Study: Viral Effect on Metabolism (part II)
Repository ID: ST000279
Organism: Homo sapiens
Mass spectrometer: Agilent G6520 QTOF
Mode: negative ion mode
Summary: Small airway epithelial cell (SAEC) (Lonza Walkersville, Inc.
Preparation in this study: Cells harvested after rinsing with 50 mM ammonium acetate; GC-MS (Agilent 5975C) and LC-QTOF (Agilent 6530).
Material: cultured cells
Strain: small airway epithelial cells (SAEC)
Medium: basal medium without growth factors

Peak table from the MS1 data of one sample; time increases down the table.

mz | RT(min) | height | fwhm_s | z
304.170 | 14.49 | 1.6e3 | 71 | -
475.301 | 14.49 | 1.5e3 | 18 | -
325.020 | 14.49 | 1.5e3 | 61 | 1
418.255 | 14.49 | 1.3e3 | 13 | -
210.915 | 14.49 | 1.2e3 | 13 | -
285.046 | 14.51 | 3.6e3 | 76 | -
275.106 | 14.51 | 1.3e3 | 13 | -
471.262 | 14.51 | 1.3e3 | 77 | -
271.078 | 14.51 | 1.1e3 | 20 | -
582.370 | 14.53 | 2.1e3 | 11 | -
196.994 | 14.53 | 1.7e3 | 20 | -
351.096 | 14.53 | 1.2e3 | 4 | -
513.284 | 14.53 | 1.2e3 | 15 | -
511.271 | 14.53 | 1.2e3 | 9 | -
463.280 | 14.54 | 1.8e3 | 21 | -
448.273 | 14.54 | 1.2e3 | 13 | -
260.880 | 14.54 | 1.2e3 | 8 | -
232.923 | 14.56 | 2.2e3 | 72 | -
488.279 | 14.56 | 1.7e3 | 24 | -
325.018 | 14.56 | 1.4e3 | 13 | 1
592.331 | 14.56 | 1.2e3 | 42 | -
253.070 | 14.56 | 1.1e3 | 23 | -
444.244 | 14.56 | 1.1e3 | 24 | -
513.293 | 14.56 | 1.1e3 | 9 | -
503.273 | 14.59 | 1.3e3 | 13 | -
372.022 | 14.63 | 1.4e3 | 11 | -
425.952 | 14.63 | 1.2e3 | 25 | -
419.945 | 14.64 | 1.5e3 | 20 | -
382.992 | 14.66 | 1.2e3 | 8 | -
129.039 | 14.66 | 1.1e3 | 11 | -
262.086 | 14.68 | 1.9e3 | 17 | -
749.008 | 14.68 | 1.3e3 | 20 | -
152.534 | 14.68 | 1.2e3 | 14 | -
1056.091 | 14.68 | 1.0e3 | 14 | -
242.078 | 14.69 | 3.1e3 | 16 | -
127.052 | 14.69 | 2.3e3 | 18 | -
733.034 | 14.69 | 2.0e3 | 20 | -
167.048 | 14.69 | 1.9e3 | 7 | -
679.104 | 14.69 | 1.8e3 | 18 | 1
330.978 | 14.69 | 1.4e3 | 11 | -
982.173 | 14.71 | 2.8e3 | 14 | 1
184.109 | 14.71 | 2.7e3 | 16 | -
167.045 | 14.71 | 2.6e3 | 18 | -
238.081 | 14.71 | 2.5e3 | 20 | -
185.057 | 14.71 | 2.4e3 | 18 | -
727.026 | 14.71 | 1.9e3 | 17 | 1
986.186 | 14.71 | 1.5e3 | 14 | -
655.110 | 14.71 | 1.4e3 | 13 | -
99.057 | 14.71 | 1.4e3 | 15 | -
289.067 | 14.71 | 1.4e3 | 21 | -
697.077 | 14.71 | 1.4e3 | 18 | 1
676.098 | 14.71 | 1.1e3 | 17 | -
166.097 | 14.71 | 1.0e3 | 13 | -
146.047 | 14.73 | 2.8e3 | 16 | -
382.989 | 14.73 | 1.3e3 | 19 | -
155.083 | 14.74 | 3.4e3 | 20 | 1
982.163 | 14.74 | 2.8e3 | 13 | 1
964.206 | 14.74 | 2.7e3 | 12 | 1
383.985 | 14.74 | 2.1e3 | 23 | -
199.073 | 14.74 | 2.1e3 | 17 | -
216.098 | 14.74 | 2.0e3 | 14 | -
198.088 | 14.76 | 3.1e3 | 15 | -
179.045 | 14.76 | 3.1e3 | 16 | -
153.067 | 14.76 | 3.0e3 | 16 | -
141.067 | 14.76 | 2.7e3 | 15 | -
310.069 | 14.76 | 2.3e3 | 17 | -
231.042 | 14.76 | 1.4e3 | 16 | -
410.048 | 14.76 | 1.4e3 | 17 | -
261.099 | 14.76 | 1.3e3 | 6 | -
1024.144 | 14.76 | 1.1e3 | 12 | -
368.010 | 14.78 | 2.4e3 | 9 | 1
1034.100 | 14.78 | 1.4e3 | 13 | -
229.102 | 14.78 | 1.3e3 | 15 | -
320.026 | 14.78 | 1.2e3 | 25 | -
171.081 | 14.78 | 1.1e3 | 9 | -
331.061 | 14.78 | 1.1e3 | 13 | -
181.061 | 14.79 | 2.3e3 | 18 | -
1040.073 | 14.79 | 2.0e3 | 10 | 1
717.059 | 14.79 | 1.1e3 | 19 | -
405.970 | 14.79 | 1.0e3 | 21 | -
368.013 | 14.81 | 2.1e3 | 11 | -
294.072 | 14.81 | 1.1e3 | 18 | -
183.018 | 14.83 | 1.1e3 | 13 | -
488.962 | 14.84 | 1.1e3 | 13 | -
403.970 | 14.88 | 3.6e3 | 27 | -
372.020 | 14.89 | 1.4e3 | 19 | -
419.943 | 14.89 | 1.1e3 | 8 | -
418.251 | 14.94 | 1.3e3 | 27 | -
209.071 | 14.96 | 1.5e3 | 8 | -
463.287 | 14.96 | 1.5e3 | 11 | -
220.063 | 14.96 | 1.4e3 | 9 | -
318.146 | 14.96 | 1.3e3 | 17 | -
379.093 | 14.98 | 1.6e3 | 36 | -
230.991 | 14.98 | 1.3e3 | 18 | -
472.254 | 14.98 | 1.1e3 | 37 | -
309.080 | 14.99 | 2.1e3 | 11 | -
444.244 | 14.99 | 1.1e3 | 32 | -
156.943 | 14.99 | 1.1e3 | 23 | -
330.980 | 15.01 | 1.8e3 | 21 | -
206.074 | 15.01 | 1.8e3 | 10 | -
515.288 | 15.01 | 1.7e3 | 30 | -
488.281 | 15.01 | 1.5e3 | 33 | -
609.348 | 15.01 | 1.3e3 | 14 | -
513.283 | 15.01 | 1.0e3 | 18 | -
237.091 | 15.03 | 3.2e3 | 25 | -
173.031 | 15.03 | 2.8e3 | 10 | -
325.020 | 15.03 | 1.6e3 | 26 | 1
488.969 | 15.03 | 1.2e3 | 10 | -
271.026 | 15.03 | 1.1e3 | 10 | -
501.266 | 15.03 | 9.9e2 | 14 | -
489.278 | 15.04 | 2.7e3 | 45 | -
470.253 | 15.04 | 1.5e3 | 33 | -
202.061 | 15.06 | 2.6e3 | 10 | -
513.289 | 15.06 | 1.2e3 | 31 | -
195.037 | 15.06 | 1.0e3 | 14 | -
174.956 | 15.08 | 1.8e3 | 24 | -
274.057 | 15.08 | 1.6e3 | 5 | -
262.077 | 15.08 | 1.4e3 | 21 | -
388.972 | 15.09 | 2.1e3 | 30 | -
438.965 | 15.09 | 1.7e3 | 21 | -
251.066 | 15.09 | 1.1e3 | 10 | -
178.985 | 15.09 | 1.0e3 | 19 | -
514.299 | 15.11 | 1.8e3 | 39 | -
583.353 | 15.11 | 1.2e3 | 33 | -
663.351 | 15.11 | 1.1e3 | 30 | -
445.273 | 15.11 | 1.1e3 | 15 | -
446.254 | 15.11 | 1.0e3 | 13 | -
450.308 | 15.13 | 1.2e3 | 10 | -
592.329 | 15.13 | 1.1e3 | 22 | -
339.031 | 15.13 | 1.1e3 | 36 | -
235.181 | 15.14 | 1.5e3 | 49 | -
156.947 | 15.14 | 1.3e3 | 13 | -
471.267 | 15.14 | 1.0e3 | 8 | -
209.068 | 15.16 | 1.8e3 | 96 | -
205.053 | 15.16 | 1.6e3 | 29 | -
275.106 | 15.16 | 1.5e3 | 35 | -
609.353 | 15.16 | 1.5e3 | 90 | -
336.896 | 15.16 | 9.9e2 | 30 | -
447.273 | 15.18 | 2.9e3 | 155 | -
202.055 | 15.18 | 2.4e3 | 25 | -
132.997 | 15.18 | 1.8e3 | 30 | -
260.107 | 15.18 | 1.4e3 | 10 | -
338.085 | 15.19 | 2.8e3 | 10 | -
461.285 | 15.19 | 2.3e3 | 39 | -
365.229 | 15.19 | 1.5e3 | 13 | -
210.918 | 15.19 | 1.2e3 | 12 | -
334.144 | 15.19 | 1.1e3 | 23 | -
487.281 | 15.21 | 2.9e3 | 39 | -
196.994 | 15.21 | 1.6e3 | 43 | -
475.298 | 15.21 | 1.6e3 | 59 | -
347.209 | 15.21 | 1.5e3 | 29 | -
432.263 | 15.21 | 1.4e3 | 14 | -
517.284 | 15.21 | 1.3e3 | 19 | 1
503.276 | 15.21 | 1.3e3 | 8 | -
260.881 | 15.21 | 1.1e3 | 32 | -
490.283 | 15.21 | 9.9e2 | 20 | -
417.269 | 15.23 | 1.5e3 | 42 | -
364.236 | 15.23 | 1.3e3 | 56 | -
263.102 | 15.23 | 1.0e3 | 19 | -
194.938 | 15.24 | 1.6e3 | 17 | -
220.065 | 15.24 | 1.5e3 | 29 | -
166.025 | 15.24 | 1.5e3 | 12 | -
222.887 | 15.24 | 1.0e3 | 64 | -
174.059 | 15.26 | 1.9e3 | 31 | -
236.862 | 15.26 | 1.9e3 | 54 | -
174.958 | 15.26 | 1.4e3 | 6 | -
195.038 | 15.26 | 1.0e3 | 20 | -
375.181 | 15.26 | 1.0e3 | 23 | -
171.041 | 15.26 | 9.9e2 | 8 | -
122.968 | 15.28 | 3.6e3 | 153 | -
231.098 | 15.28 | 1.9e3 | 5 | -
274.054 | 15.28 | 1.8e3 | 23 | -
280.983 | 15.28 | 1.7e3 | 53 | -
318.075 | 15.28 | 1.4e3 | 28 | -
635.361 | 15.28 | 1.2e3 | 29 | -
254.023 | 15.28 | 1.1e3 | 7 | -
471.260 | 15.28 | 1.1e3 | 14 | -
232.924 | 15.29 | 3.0e3 | 45 | -
245.112 | 15.29 | 1.6e3 | 15 | -
583.343 | 15.29 | 1.4e3 | 32 | -
448.270 | 15.29 | 1.4e3 | 106 | -
255.026 | 15.29 | 1.2e3 | 28 | -
285.099 | 15.31 | 3.1e3 | 129 | 1
366.988 | 15.31 | 2.3e3 | 13 | -
188.937 | 15.31 | 2.3e3 | 47 | -
330.039 | 15.31 | 1.8e3 | 11 | -
463.280 | 15.31 | 1.7e3 | 34 | -
291.101 | 15.31 | 1.6e3 | 41 | -
351.091 | 15.31 | 1.2e3 | 39 | -
61.989 | 15.31 | 1.1e3 | 39 | -
351.013 | 15.33 | 2.7e3 | 10 | -
196.997 | 15.33 | 1.5e3 | 8 | -
288.973 | 15.33 | 1.0e3 | 21 | -
338.974 | 15.33 | 1.0e3 | 11 | -
313.052 | 15.34 | 2.4e3 | 13 | 1
284.267 | 15.34 | 2.2e3 | 133 | -
325.017 | 15.34 | 1.6e3 | 13 | -
391.248 | 15.34 | 1.5e3 | 52 | -
253.217 | 15.34 | 1.4e3 | 102 | -
881.025 | 15.34 | 1.3e3 | 480 | -
241.216 | 15.34 | 1.2e3 | 39 | -
217.088 | 15.34 | 1.1e3 | 7 | -
203.067 | 15.36 | 1.7e3 | 19 | -
233.052 | 15.38 | 3.2e3 | 7 | -
174.956 | 15.38 | 1.9e3 | 16 | -
450.311 | 15.38 | 1.4e3 | 63 | -
156.951 | 15.38 | 1.2e3 | 8 | -
78.959 | 15.39 | 1.5e3 | 9 | -
170.047 | 15.39 | 1.5e3 | 9 | -
261.069 | 15.39 | 1.5e3 | 9 | -
293.115 | 15.39 | 1.3e3 | 11 | -
96.970 | 15.39 | 1.1e3 | 12 | -
304.171 | 15.39 | 1.0e3 | 13 | -
128.036 | 15.41 | 3.1e3 | 9 | -
144.066 | 15.41 | 2.9e3 | 9 | -
194.940 | 15.41 | 1.7e3 | 30 | -
366.008 | 15.41 | 1.5e3 | 11 | -
232.011 | 15.43 | 2.4e3 | 13 | -
271.016 | 15.43 | 1.4e3 | 9 | -
325.171 | 15.43 | 1.3e3 | 17 | -
271.076 | 15.43 | 1.0e3 | 20 | -
205.068 | 15.44 | 3.5e3 | 9 | -
130.051 | 15.44 | 2.7e3 | 9 | -
218.068 | 15.44 | 2.2e3 | 8 | -
347.212 | 15.44 | 1.1e3 | 27 | -
473.282 | 15.46 | 2.1e3 | 45 | -
173.044 | 15.46 | 2.1e3 | 6 | -
191.056 | 15.46 | 2.0e3 | 9 | -
247.985 | 15.46 | 1.8e3 | 8 | -
599.378 | 15.46 | 1.7e3 | 162 | -
272.149 | 15.46 | 1.3e3 | 15 | -
130.993 | 15.48 | 2.9e3 | 17 | -
263.038 | 15.48 | 2.0e3 | 55 | -
211.055 | 15.48 | 1.5e3 | 9 | -
365.239 | 15.48 | 1.2e3 | 6 | -
262.075 | 15.48 | 1.0e3 | 17 | -
230.994 | 15.49 | 1.2e3 | 17 | -
210.916 | 15.51 | 1.4e3 | 46 | -
192.067 | 15.51 | 1.3e3 | 27 | -
145.054 | 15.51 | 1.3e3 | 7 | -
194.981 | 15.51 | 1.1e3 | 17 | -
572.146 | 15.51 | 1.0e3 | 11 | -
187.097 | 15.54 | 1.8e3 | 15 | -
635.121 | 15.56 | 1.7e3 | 11 | -
322.043 | 15.56 | 1.5e3 | 10 | -
651.095 | 15.56 | 1.5e3 | 12 | -
176.981 | 15.56 | 1.1e3 | 55 | -
297.203 | 15.56 | 1.1e3 | 25 | -
253.216 | 15.59 | 1.0e3 | 17 | -
170.970 | 15.61 | 2.6e3 | 12 | -
247.058 | 15.61 | 2.0e3 | 7 | -
300.049 | 15.61 | 1.8e3 | 20 | -
192.952 | 15.61 | 1.2e3 | 5 | -
236.988 | 15.63 | 2.7e3 | 11 | -
72.992 | 15.63 | 1.2e3 | 10 | -
68.051 | 15.64 | 1.7e3 | 10 | -
136.982 | 15.66 | 1.4e3 | 15 | -
211.999 | 15.66 | 1.1e3 | 10 | -
152.046 | 15.68 | 2.9e3 | 12 | -
536.068 | 15.68 | 2.0e3 | 9 | -
190.018 | 15.68 | 1.6e3 | 12 | -
129.091 | 15.68 | 1.0e3 | 66 | -
463.287 | 15.69 | 1.6e3 | 55 | -
378.097 | 15.71 | 1.6e3 | 11 | -
180.992 | 15.74 | 1.1e3 | 61 | -
304.170 | 15.74 | 1.0e3 | 74 | -
666.009 | 15.76 | 2.7e3 | 11 | -
650.034 | 15.78 | 1.7e3 | 13 | -
563.066 | 15.78 | 1.5e3 | 7 | -
681.985 | 15.78 | 1.2e3 | 12 | -
364.240 | 15.78 | 1.1e3 | 7 | -
583.343 | 15.78 | 1.1e3 | 22 | -
302.533 | 15.79 | 2.6e3 | 13 | -
284.266 | 15.79 | 1.5e3 | 21 | -
188.937 | 15.79 | 1.5e3 | 11 | -
423.279 | 15.79 | 9.8e2 | 24 | -
249.018 | 15.81 | 3.5e3 | 43 | -
269.018 | 15.81 | 1.4e3 | 11 | -
349.051 | 15.81 | 1.1e3 | 12 | -
209.957 | 15.83 | 1.4e3 | 10 | -
276.221 | 15.83 | 1.1e3 | 46 | -
319.043 | 15.84 | 2.9e3 | 12 | -
247.051 | 15.84 | 2.6e3 | 9 | -
172.001 | 15.84 | 1.2e3 | 7 | -
267.045 | 15.84 | 1.2e3 | 11 | -
305.044 | 15.84 | 1.1e3 | 16 | -
784.148 | 15.86 | 1.9e3 | 12 | 1
343.020 | 15.86 | 1.0e3 | 12 | -
271.082 | 15.86 | 1.0e3 | 41 | -
535.036 | 15.88 | 3.5e3 | 10 | 1
525.070 | 15.88 | 2.6e3 | 8 | -
640.959 | 15.88 | 1.8e3 | 12 | 1
171.066 | 15.89 | 3.1e3 | 9 | -
193.982 | 15.89 | 2.1e3 | 12 | -
531.090 | 15.89 | 2.1e3 | 10 | -
101.024 | 15.89 | 1.5e3 | 18 | -
363.009 | 15.89 | 1.3e3 | 9 | -
287.028 | 15.89 | 1.2e3 | 13 | -
160.962 | 15.89 | 1.2e3 | 13 | -
78.960 | 15.89 | 1.1e3 | 18 | -
282.022 | 15.91 | 2.4e3 | 13 | -
609.011 | 15.91 | 2.2e3 | 11 | -
198.999 | 15.91 | 1.8e3 | 11 | -
384.987 | 15.91 | 1.4e3 | 8 | -
569.047 | 15.91 | 1.1e3 | 9 | -
869.050 | 15.91 | 1.1e3 | 9 | -
127.076 | 15.91 | 1.0e3 | 8 | -
138.979 | 15.93 | 3.0e3 | 17 | -
247.048 | 15.93 | 2.5e3 | 5 | -
522.041 | 15.93 | 1.6e3 | 12 | 1
323.029 | 15.93 | 1.3e3 | 11 | -
356.990 | 15.93 | 1.2e3 | 8 | -
134.917 | 15.94 | 2.3e3 | 8 | -
272.089 | 15.94 | 1.1e3 | 16 | -
280.987 | 15.96 | 1.3e3 | 24 | -
624.406 | 15.96 | 1.2e3 | 66 | -
118.942 | 15.98 | 2.2e3 | 10 | -
288.954 | 15.98 | 1.1e3 | 11 | -
270.937 | 15.98 | 1.0e3 | 13 | -
288.950 | 15.99 | 1.2e3 | 8 | -
702.073 | 15.99 | 1.0e3 | 10 | 1
686.098 | 16.01 | 1.3e3 | 12 | 1
322.045 | 16.03 | 2.5e3 | 9 | -
235.180 | 16.03 | 1.1e3 | 30 | -
196.994 | 16.04 | 9.8e2 | 26 | -
253.019 | 16.06 | 2.3e3 | 16 | -
253.069 | 16.06 | 1.1e3 | 15 | -
565.320 | 16.06 | 1.1e3 | 19 | -
258.922 | 16.08 | 1.8e3 | 90 | -
489.275 | 16.08 | 1.6e3 | 27 | -
475.300 | 16.08 | 1.1e3 | 52 | -
210.914 | 16.09 | 1.6e3 | 63 | -
188.939 | 16.09 | 1.5e3 | 11 | -
489.269 | 16.09 | 1.5e3 | 7 | -
308.077 | 16.09 | 1.0e3 | 10 | -
174.956 | 16.11 | 1.7e3 | 37 | -
275.098 | 16.13 | 1.6e3 | 10 | -
134.047 | 16.18 | 1.8e3 | 13 | -
194.939 | 16.18 | 1.6e3 | 43 | -
405.995 | 16.18 | 1.4e3 | 10 | -
318.261 | 16.18 | 1.3e3 | 81 | -
345.013 | 16.18 | 1.0e3 | 9 | -
338.064 | 16.19 | 1.5e3 | 13 | -
210.998 | 16.19 | 1.0e3 | 9 | -
338.067 | 16.21 | 1.8e3 | 10 | -
132.936 | 16.24 | 2.6e3 | 150 | -
364.237 | 16.26 | 1.3e3 | 29 | -
512.080 | 16.28 | 1.5e3 | 10 | 1
534.063 | 16.28 | 1.5e3 | 8 | -
77.120 | 16.29 | 1.1e3 | 19 | -
550.036 | 16.29 | 1.1e3 | 10 | -
192.070 | 16.29 | 9.9e2 | 56 | -
143.012 | 16.31 | 3.3e3 | 14 | -
369.003 | 16.33 | 3.3e3 | 9 | -
308.941 | 16.33 | 1.2e3 | 13 | -
324.913 | 16.33 | 9.9e2 | 14 | -
242.967 | 16.34 | 2.5e3 | 15 | -
226.993 | 16.34 | 1.7e3 | 15 | -
122.133 | 16.38 | 1.3e3 | 8 | -
230.990 | 16.38 | 1.0e3 | 9 | -
591.332 | 16.39 | 1.1e3 | 24 | -
258.924 | 16.43 | 2.0e3 | 12 | -
188.937 | 16.46 | 1.8e3 | 80 | -
130.994 | 16.48 | 9.9e2 | 38 | -
247.059 | 16.49 | 2.1e3 | 38 | -
609.357 | 16.49 | 1.0e3 | 13 | -
626.041 | 16.51 | 1.6e3 | 11 | 1
489.273 | 16.51 | 1.5e3 | 7 | -
375.178 | 16.51 | 1.4e3 | 77 | -
276.222 | 16.51 | 1.3e3 | 59 | -
409.280 | 16.51 | 1.0e3 | 24 | -
174.058 | 16.53 | 1.7e3 | 65 | -
423.275 | 16.53 | 1.1e3 | 43 | -
610.056 | 16.53 | 1.0e3 | 11 | -
209.070 | 16.54 | 1.4e3 | 53 | -
132.999 | 16.54 | 1.2e3 | 29 | -
364.239 | 16.54 | 1.1e3 | 10 | -
404.231 | 16.54 | 1.0e3 | 162 | -
233.046 | 16.56 | 3.4e3 | 118 | 1
463.284 | 16.56 | 1.6e3 | 23 | -
365.232 | 16.56 | 1.5e3 | 18 | -
194.940 | 16.58 | 1.9e3 | 32 | -
236.866 | 16.58 | 1.0e3 | 9 | -
232.923 | 16.59 | 2.3e3 | 16 | -
364.234 | 16.59 | 1.4e3 | 9 | -
583.341 | 16.59 | 1.1e3 | 23 | 1
263.036 | 16.63 | 1.5e3 | 41 | -
533.255 | 16.63 | 1.0e3 | 66 | -
505.263 | 16.66 | 1.5e3 | 11 | -
156.944 | 16.66 | 1.4e3 | 7 | -
272.870 | 16.68 | 1.3e3 | 10 | -
295.001 | 16.68 | 1.0e3 | 10 | -
78.960 | 16.69 | 3.6e3 | 18 | -
291.031 | 16.69 | 2.0e3 | 22 | -
234.909 | 16.69 | 1.6e3 | 13 | -
328.057 | 16.69 | 1.3e3 | 43 | -
176.934 | 16.69 | 1.2e3 | 20 | -
258.924 | 16.73 | 1.5e3 | 7 | -
96.970 | 16.73 | 1.2e3 | 12 | -
505.259 | 16.73 | 1.1e3 | 40 | -
